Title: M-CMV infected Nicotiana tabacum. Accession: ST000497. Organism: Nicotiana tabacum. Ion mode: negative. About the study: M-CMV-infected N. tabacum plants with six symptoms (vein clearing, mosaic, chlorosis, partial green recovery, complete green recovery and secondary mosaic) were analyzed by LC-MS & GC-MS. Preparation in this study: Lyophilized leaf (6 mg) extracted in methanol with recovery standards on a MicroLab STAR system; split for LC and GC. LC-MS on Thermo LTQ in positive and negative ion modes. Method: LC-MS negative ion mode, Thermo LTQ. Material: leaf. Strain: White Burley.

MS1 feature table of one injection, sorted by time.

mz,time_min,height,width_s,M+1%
319.0,2.69,4.7e4,1,18
261.1,2.73,3.7e4,2,13
319.0,2.75,3.5e4,2,20
175.1,2.76,1.2e4,2,14
472.3,2.79,1.4e4,2,28
146.0,2.79,6.6e3,44,-
203.0,2.84,1.1e4,3,14
171.1,2.85,2.1e4,5,-
387.0,2.90,6.4e3,2,-
686.4,2.92,4.2e4,2,31
198.0,2.93,1.9e6,2,13
396.9,2.93,1.2e5,2,-
398.9,2.93,8.3e4,2,27
398.1,2.93,5.3e4,2,-
401.0,2.93,3.6e4,2,15
419.2,2.93,1.0e4,2,44
634.2,2.93,9.6e3,2,30
243.8,2.93,9.5e3,2,22
600.1,2.93,9.1e3,2,40
282.0,2.93,8.0e3,3,-
636.2,2.93,7.4e3,2,27
618.3,2.93,7.1e3,2,49
234.0,2.93,6.9e3,2,-
620.2,2.93,6.4e3,2,-
421.2,2.94,7.7e3,2,36
269.1,2.95,2.1e4,2,19
468.0,2.95,1.6e4,1,23
702.3,2.96,1.5e4,2,34
681.1,2.99,2.2e4,2,36
331.1,3.01,7.2e3,2,22
255.2,3.04,2.3e4,2,-
188.9,3.05,5.2e4,2,11
190.9,3.05,3.8e4,2,11
403.2,3.06,6.7e3,4,-
686.3,3.09,2.5e4,2,35
385.2,3.09,1.2e4,2,22
702.3,3.10,9.7e3,1,37
387.2,3.13,1.2e4,2,22
430.8,3.13,1.0e4,2,22
92.3,3.17,1.5e4,16,-
